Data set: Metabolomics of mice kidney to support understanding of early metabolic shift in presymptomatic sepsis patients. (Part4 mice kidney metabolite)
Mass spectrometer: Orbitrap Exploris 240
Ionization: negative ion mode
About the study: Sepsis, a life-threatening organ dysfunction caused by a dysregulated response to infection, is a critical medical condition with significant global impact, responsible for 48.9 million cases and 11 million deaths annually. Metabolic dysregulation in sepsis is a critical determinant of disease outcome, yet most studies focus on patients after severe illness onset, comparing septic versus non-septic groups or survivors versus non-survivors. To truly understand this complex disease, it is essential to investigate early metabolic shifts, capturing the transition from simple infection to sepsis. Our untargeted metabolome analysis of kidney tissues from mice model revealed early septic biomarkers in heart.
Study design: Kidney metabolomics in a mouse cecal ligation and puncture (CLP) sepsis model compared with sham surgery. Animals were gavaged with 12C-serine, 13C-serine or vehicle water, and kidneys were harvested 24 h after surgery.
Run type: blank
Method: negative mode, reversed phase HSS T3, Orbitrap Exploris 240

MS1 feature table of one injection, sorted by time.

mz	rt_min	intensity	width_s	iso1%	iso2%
495.791	14.07	2.7e4	6	-	-
433.871	14.07	2.5e4	9	-	-
274.960	14.08	3.4e4	28	-	-
102.957	14.08	3.1e4	5	-	-
324.908	14.08	2.9e4	6	-	-
500.784	14.09	8.4e4	6	-	-
557.871	14.09	4.9e4	120	-	-
223.951	14.09	4.6e4	15	-	-
228.898	14.09	2.6e4	5	-	-
290.890	14.09	2.4e4	5	-	-
124.891	14.10	3.9e4	57	-	-
166.994	14.10	3.3e4	20	-	-
89.941	14.10	3.2e4	25	-	-
215.934	14.11	6.1e4	21	-	-
115.957	14.11	4.0e4	5	-	-
455.786	14.11	3.4e4	15	-	-
462.878	14.12	7.1e4	4	-	-
372.901	14.12	3.7e4	48	-	-
672.780	14.12	3.7e4	11	-	-
319.890	14.12	3.3e4	8	-	-
516.824	14.12	3.1e4	14	-	-
538.800	14.12	3.0e4	11	-	-
450.842	14.12	2.9e4	8	-	-
189.858	14.13	4.0e4	22	-	-
256.867	14.13	3.9e4	26	-	-
186.934	14.13	3.1e4	20	-	-
135.895	14.14	3.9e4	11	-	-
619.767	14.14	3.7e4	9	-	-
644.851	14.14	3.6e4	9	-	-
136.872	14.14	3.2e4	9	-	-
75.009	14.14	2.9e4	5	-	-
426.103	14.14	2.5e4	5	-	-
342.825	14.15	3.9e4	5	-	-
251.915	14.15	3.6e4	15	-	-
482.811	14.15	3.1e4	13	-	-
466.795	14.15	2.9e4	9	-	-
204.974	14.16	2.9e4	6	-	-
177.952	14.16	2.7e4	6	-	-
778.712	14.16	2.6e4	16	-	-
102.942	14.18	4.8e4	37	-	-
